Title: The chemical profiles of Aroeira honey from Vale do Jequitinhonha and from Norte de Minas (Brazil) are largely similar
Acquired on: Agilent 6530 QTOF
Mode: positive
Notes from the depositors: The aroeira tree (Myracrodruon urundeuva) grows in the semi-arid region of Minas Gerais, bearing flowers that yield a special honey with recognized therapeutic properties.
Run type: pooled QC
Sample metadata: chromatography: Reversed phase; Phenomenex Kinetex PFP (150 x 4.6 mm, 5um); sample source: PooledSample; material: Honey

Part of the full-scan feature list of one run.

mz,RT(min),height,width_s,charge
185.109,8.42,1.2e3,12,-
283.175,8.44,2.5e3,4,-
321.127,8.44,2.3e3,6,-
136.112,8.44,1.4e3,10,-
122.969,8.44,1.3e3,4,-
355.187,8.45,2.8e3,4,-
509.180,8.45,1.4e3,5,-
289.093,8.45,1.3e3,6,-
138.964,8.45,1.2e3,4,-
245.077,8.46,1.5e3,4,-
400.153,8.46,1.5e3,5,-
245.101,8.46,1.3e3,7,-
123.117,8.46,1.2e3,18,-
161.095,8.46,1.1e3,7,-
255.268,8.46,1.1e3,13,-
499.143,8.47,3.4e3,3,1
135.045,8.47,2.7e3,5,-
349.097,8.47,1.5e3,7,-
310.129,8.47,1.5e3,12,-
361.147,8.47,1.2e3,5,-
149.056,8.47,2.0e3,4,-
132.102,8.47,1.4e3,15,-
141.959,8.47,1.2e3,20,-
225.110,8.48,1.9e3,5,-
304.119,8.48,1.7e3,3,-
279.161,8.48,1.6e3,6,1
382.147,8.48,1.6e3,26,-
507.267,8.48,1.5e3,6,-
170.996,8.48,1.3e3,17,-
114.066,8.48,1.2e3,35,-
376.105,8.48,1.2e3,5,-
333.140,8.49,1.1e3,5,-
116.071,8.50,1.3e3,6,-
127.073,8.50,1.2e3,18,-
217.105,8.51,1.5e3,10,-
375.158,8.51,1.4e3,10,-
193.928,8.51,1.2e3,3,-
307.177,8.52,2.3e3,3,-
329.175,8.52,1.7e3,4,1
353.302,8.52,1.5e3,42,-
287.110,8.53,2.5e3,4,1
211.089,8.53,1.4e3,4,-
375.152,8.53,1.2e3,10,-
439.152,8.53,1.1e3,4,-
303.136,8.53,1.1e3,3,-
325.119,8.53,4.0e3,3,1
329.171,8.54,1.9e3,8,1
111.045,8.54,1.6e3,6,-
149.061,8.54,1.5e3,9,-
324.145,8.55,2.4e3,6,-
210.112,8.55,2.1e3,4,-
320.185,8.55,1.6e3,4,-
128.049,8.55,1.4e3,6,-
214.087,8.55,1.3e3,5,-
216.981,8.55,1.1e3,5,-
193.932,8.55,1.1e3,4,-
122.969,8.55,1.1e3,9,-
169.077,8.56,2.4e3,4,-
110.070,8.56,1.9e3,12,-
171.056,8.56,1.7e3,3,-
166.959,8.56,1.6e3,9,-
207.033,8.56,1.2e3,9,-
342.153,8.57,1.2e3,7,-
333.144,8.58,2.1e3,4,-
275.050,8.58,1.9e3,10,-
311.138,8.58,1.3e3,30,-
201.122,8.58,1.5e3,6,-
116.931,8.58,1.3e3,33,-
479.165,8.59,1.3e3,5,-
161.106,8.60,2.4e3,4,-
311.103,8.60,1.9e3,4,-
551.232,8.60,1.8e3,3,-
447.134,8.60,1.8e3,4,-
399.125,8.60,1.1e3,13,-
116.057,8.61,2.2e3,4,-
341.022,8.61,1.8e3,5,-
127.052,8.61,1.4e3,5,-
294.993,8.61,1.1e3,3,-
227.079,8.62,4.8e3,4,-
289.118,8.62,4.1e3,4,1
341.020,8.62,1.9e3,4,-
425.142,8.62,1.5e3,5,-
103.054,8.62,1.3e3,11,-
465.187,8.63,3.6e3,4,1
375.156,8.63,1.9e3,6,1
449.190,8.63,1.3e3,10,-
136.113,8.63,1.2e3,15,-
387.155,8.63,1.5e3,10,-
343.131,8.63,1.5e3,6,-
105.035,8.63,1.3e3,8,-
132.102,8.64,2.4e3,3,-
244.098,8.64,1.5e3,5,-
429.165,8.64,1.3e3,6,-
376.100,8.64,1.3e3,17,-
243.941,8.64,1.1e3,37,-
533.221,8.65,1.6e3,6,-
228.126,8.65,1.5e3,4,-
121.084,8.65,1.4e3,7,-
297.030,8.65,1.1e3,10,-
280.145,8.66,1.8e3,4,-
102.944,8.66,1.2e3,3,-
329.174,8.67,1.8e3,6,-
179.070,8.67,1.3e3,16,-
319.129,8.67,1.2e3,8,-
141.957,8.67,1.1e3,5,-
151.028,8.67,1.1e3,6,-
133.927,8.68,1.2e3,24,-
431.182,8.69,3.6e3,6,1
405.166,8.69,3.2e3,4,-
406.141,8.69,1.7e3,5,-
149.059,8.69,1.6e3,3,-
287.106,8.69,2.4e3,6,-
194.119,8.69,1.9e3,4,-
141.003,8.69,1.7e3,5,-
468.261,8.69,1.4e3,4,-
293.149,8.69,1.2e3,3,-
177.095,8.70,1.3e3,4,-
279.159,8.70,1.2e3,20,-
267.119,8.70,1.1e3,6,-
522.191,8.70,1.1e3,6,-
261.131,8.71,2.2e3,21,-
166.960,8.71,1.3e3,14,-
275.147,8.72,4.6e3,8,-
118.086,8.72,2.6e3,21,-
382.151,8.72,1.5e3,5,-
924.017,8.72,1.2e3,13,-
128.952,8.74,1.8e3,32,-
111.044,8.74,1.2e3,16,-
446.796,8.74,1.1e3,19,-
211.087,8.75,3.2e3,4,-
271.108,8.75,2.4e3,7,-
273.184,8.75,1.6e3,10,-
229.067,8.75,1.3e3,10,-
149.063,8.75,1.3e3,3,-
141.957,8.75,1.2e3,4,-
223.064,8.75,1.2e3,14,-
158.060,8.76,1.7e3,7,-
110.072,8.76,1.2e3,5,-
217.105,8.76,1.2e3,10,-
122.055,8.76,1.1e3,12,-
141.001,8.77,1.9e3,10,-
382.147,8.77,1.6e3,5,-
319.132,8.77,1.2e3,11,-
316.993,8.78,1.3e3,8,-
499.144,8.79,3.6e3,4,1
263.138,8.79,2.1e3,5,-
266.130,8.80,3.3e3,5,-
234.147,8.80,1.5e3,13,-
299.101,8.80,1.3e3,8,-
309.073,8.80,1.1e3,5,-
155.154,8.80,3.2e3,10,-
355.071,8.80,1.6e3,3,-
382.149,8.80,1.4e3,16,-
441.802,8.80,1.4e3,38,-
116.070,8.81,1.3e3,6,-
359.131,8.82,1.4e3,13,-
141.959,8.82,1.3e3,4,-
283.065,8.83,2.1e3,4,-
151.113,8.83,1.8e3,8,-
123.117,8.83,1.6e3,21,-
169.123,8.83,1.5e3,3,-
273.121,8.83,1.4e3,4,-
358.150,8.83,1.2e3,6,-
285.061,8.83,1.1e3,5,-
356.152,8.84,2.6e3,6,-
310.147,8.84,1.8e3,6,-
279.068,8.84,1.6e3,4,-
225.078,8.84,1.1e3,4,-
284.070,8.84,1.1e3,3,-
399.126,8.85,1.6e3,7,-
311.142,8.85,1.3e3,8,-
341.069,8.85,2.2e3,4,-
345.043,8.85,2.0e3,11,-
349.098,8.85,1.8e3,10,-
360.107,8.85,1.4e3,8,-
441.299,8.85,1.4e3,10,-
313.175,8.85,1.2e3,19,-
329.170,8.86,3.1e3,6,-
315.153,8.86,1.6e3,5,-
359.135,8.86,1.3e3,5,-
387.149,8.86,1.2e3,7,-
219.112,8.86,1.2e3,4,-
206.039,8.86,1.2e3,4,-
205.031,8.87,4.3e3,3,-
136.077,8.87,4.0e3,6,-
135.045,8.87,3.9e3,6,-
425.053,8.87,3.2e3,5,-
118.981,8.87,3.0e3,7,-
238.980,8.87,2.5e3,7,-
943.992,8.87,2.4e3,7,-
156.033,8.87,2.4e3,5,-
357.117,8.87,2.1e3,7,-
207.031,8.87,2.1e3,9,-
223.002,8.87,1.9e3,6,-
119.049,8.87,1.6e3,5,-
147.984,8.87,1.6e3,7,-
357.154,8.87,1.1e3,4,-
136.075,8.88,4.6e3,6,-
208.991,8.88,3.6e3,5,-
253.029,8.88,2.8e3,6,-
321.095,8.88,2.5e3,6,-
569.148,8.88,2.2e3,3,-
225.035,8.88,2.1e3,6,-
538.139,8.88,2.1e3,3,-
589.196,8.88,2.0e3,4,-
407.141,8.88,2.0e3,4,-
431.178,8.88,1.9e3,5,-
583.136,8.88,1.8e3,4,-
307.151,8.88,1.8e3,7,-
623.076,8.88,1.8e3,3,-
365.110,8.88,1.8e3,7,-
483.035,8.88,1.7e3,4,-
193.018,8.88,1.5e3,4,-
411.164,8.88,1.4e3,4,-
805.133,8.88,1.4e3,4,-
345.150,8.88,1.3e3,7,-
136.049,8.88,1.2e3,6,-
143.045,8.88,1.2e3,4,-
827.115,8.88,1.2e3,3,-
176.041,8.88,1.2e3,4,-
721.051,8.88,1.2e3,5,-
316.955,8.88,1.2e3,6,-
160.990,8.88,1.1e3,3,-
394.300,8.88,1.1e3,20,-
236.985,8.89,4.5e3,4,-
369.083,8.89,3.9e3,5,-
254.952,8.89,3.1e3,7,-
429.168,8.89,2.0e3,6,1
105.034,8.89,2.0e3,12,-
455.155,8.89,1.9e3,4,-
107.050,8.89,1.6e3,7,-
401.075,8.89,1.6e3,6,-
150.111,8.89,1.5e3,6,-
108.056,8.89,1.4e3,8,-
178.088,8.89,1.3e3,6,-
303.010,8.89,1.1e3,6,-
102.506,8.89,1.1e3,6,-
403.071,8.90,3.7e3,5,1
607.110,8.90,3.3e3,4,1
209.115,8.90,2.7e3,8,-
501.048,8.90,2.6e3,5,-
431.070,8.90,2.6e3,4,1
629.091,8.90,2.3e3,4,-
449.077,8.90,2.0e3,5,-
143.048,8.90,1.8e3,3,-
162.042,8.90,1.4e3,5,-
152.983,8.90,1.2e3,6,-
225.001,8.90,1.1e3,4,-
264.980,8.90,3.9e3,5,-
535.238,8.90,2.1e3,3,-
347.086,8.90,1.7e3,3,-
285.001,8.90,1.6e3,6,-
355.128,8.90,1.5e3,5,-
161.054,8.90,1.4e3,6,-
192.993,8.90,1.3e3,7,-
513.158,8.91,2.1e3,5,-
210.962,8.91,1.5e3,5,-
256.950,8.91,1.2e3,6,-
195.092,8.92,3.0e3,4,-
175.122,8.92,1.8e3,6,-
115.055,8.92,1.6e3,4,-
170.072,8.92,1.5e3,4,-
329.113,8.92,1.5e3,7,-
311.139,8.92,1.1e3,4,-
275.134,8.92,1.1e3,4,-
255.113,8.92,1.1e3,8,-
131.070,8.92,1.1e3,4,-
267.121,8.93,2.6e3,6,-
143.072,8.93,1.9e3,4,-
261.129,8.93,1.9e3,5,-
116.071,8.93,1.3e3,4,-
130.066,8.94,3.8e3,5,-
114.092,8.94,1.8e3,22,-
118.088,8.94,1.7e3,5,-
111.044,8.94,1.2e3,16,-
315.156,8.95,2.2e3,15,-
123.080,8.95,1.1e3,5,-
392.289,8.95,1.1e3,2,-
122.967,8.96,1.7e3,3,-
391.287,8.96,1.4e3,5,-
130.191,8.96,1.4e3,5,-
261.044,8.96,1.3e3,4,-
255.270,8.96,1.2e3,2,-
204.983,8.96,1.2e3,6,-
233.139,8.96,1.1e3,6,-
121.029,8.96,3.5e3,6,-
149.062,8.96,2.2e3,8,-
327.203,8.97,3.1e3,4,-
345.153,8.97,1.5e3,4,-
123.045,8.97,1.1e3,14,-
151.076,8.99,1.5e3,5,-
345.148,8.99,1.3e3,4,-
117.058,9.00,4.8e3,5,-
128.050,9.00,3.3e3,5,-
287.111,9.00,2.4e3,10,-
212.134,9.01,4.9e3,3,-
218.119,9.01,3.0e3,6,-
289.095,9.01,2.0e3,6,-
104.050,9.01,1.7e3,6,-
133.066,9.01,1.6e3,12,-
243.022,9.01,1.3e3,4,-
143.001,9.01,1.2e3,6,-
153.128,9.01,4.4e3,4,1
131.163,9.01,4.3e3,14,-
451.214,9.01,3.7e3,3,1
325.072,9.01,3.0e3,4,-
461.241,9.01,2.0e3,3,-
351.134,9.01,1.8e3,4,-
109.101,9.01,1.8e3,11,-
121.060,9.02,4.4e3,5,-
195.156,9.02,2.3e3,4,-
263.073,9.02,2.0e3,3,-
435.237,9.02,1.4e3,3,-
127.008,9.02,1.4e3,3,-
271.062,9.02,1.4e3,3,-
513.213,9.02,1.3e3,3,-
111.079,9.02,1.2e3,4,-
223.067,9.02,1.1e3,6,-
307.107,9.02,1.1e3,4,-
264.124,9.02,1.1e3,7,-
261.113,9.03,3.3e3,3,-
303.105,9.03,3.1e3,4,-
257.125,9.03,3.0e3,4,1
209.084,9.03,1.9e3,4,-
221.117,9.03,1.7e3,6,-
255.089,9.03,1.7e3,2,-
480.257,9.03,1.4e3,4,-
105.044,9.03,1.3e3,6,-
349.095,9.03,1.1e3,4,-
121.100,9.04,1.3e3,2,-
158.061,9.04,1.2e3,8,-
209.116,9.05,3.8e3,6,-
245.138,9.05,2.0e3,5,-
133.102,9.05,1.2e3,4,-
363.163,9.06,2.5e3,5,1
317.117,9.06,1.2e3,8,-
231.078,9.06,1.1e3,16,-
341.267,9.07,1.7e3,4,-
179.072,9.07,1.3e3,30,-
446.798,9.07,1.1e3,10,-
299.103,9.07,3.7e3,5,1
257.130,9.07,1.3e3,3,-
136.114,9.07,1.1e3,7,-
263.140,9.08,1.4e3,5,-
329.113,9.08,1.4e3,5,-
130.193,9.08,1.3e3,3,-
126.968,9.08,1.2e3,19,-
261.129,9.09,2.5e3,22,-
284.107,9.09,1.7e3,6,-
286.125,9.09,1.7e3,4,-
924.013,9.09,1.1e3,31,-
245.136,9.10,2.2e3,16,-
276.159,9.10,1.9e3,5,-
267.119,9.11,2.5e3,6,-
195.092,9.11,2.2e3,5,-
275.146,9.11,2.2e3,6,-
305.149,9.11,2.0e3,5,-
234.149,9.11,1.7e3,15,-
273.183,9.11,1.5e3,9,-
167.107,9.11,1.5e3,10,-
149.096,9.11,1.4e3,5,-
138.966,9.11,1.2e3,13,-
201.124,9.11,1.1e3,6,-
150.111,9.12,1.7e3,6,-
371.166,9.12,1.5e3,7,-
488.158,9.12,1.4e3,4,-
347.084,9.12,2.0e3,10,-
325.272,9.12,1.7e3,27,-
382.147,9.12,1.5e3,7,-
441.801,9.12,1.3e3,4,-
366.118,9.13,2.8e3,5,-
267.121,9.13,2.4e3,5,-
344.137,9.13,2.3e3,4,-
359.132,9.13,2.0e3,5,-
108.080,9.14,2.4e3,17,-
344.133,9.14,2.4e3,4,-
313.123,9.14,1.6e3,7,-
357.118,9.14,1.5e3,4,-
455.153,9.15,3.4e3,4,1
345.145,9.15,1.4e3,7,-
175.087,9.15,1.2e3,6,-
310.129,9.15,1.1e3,17,-
377.142,9.17,1.6e3,3,-
245.134,9.17,1.2e3,10,-
233.136,9.17,1.2e3,5,-
223.096,9.17,1.2e3,10,-
256.096,9.17,1.1e3,10,-
379.150,9.17,2.5e3,7,-
357.209,9.17,1.3e3,3,-
135.043,9.17,1.1e3,5,-
133.101,9.17,1.1e3,20,-
247.095,9.19,4.5e3,5,-
365.126,9.19,2.6e3,5,-
243.092,9.19,2.4e3,3,-
176.987,9.19,2.3e3,4,-
111.012,9.19,1.7e3,6,-
399.260,9.19,1.3e3,5,-
345.136,9.19,1.3e3,2,-
287.115,9.19,1.2e3,3,-
105.043,9.19,1.2e3,3,-
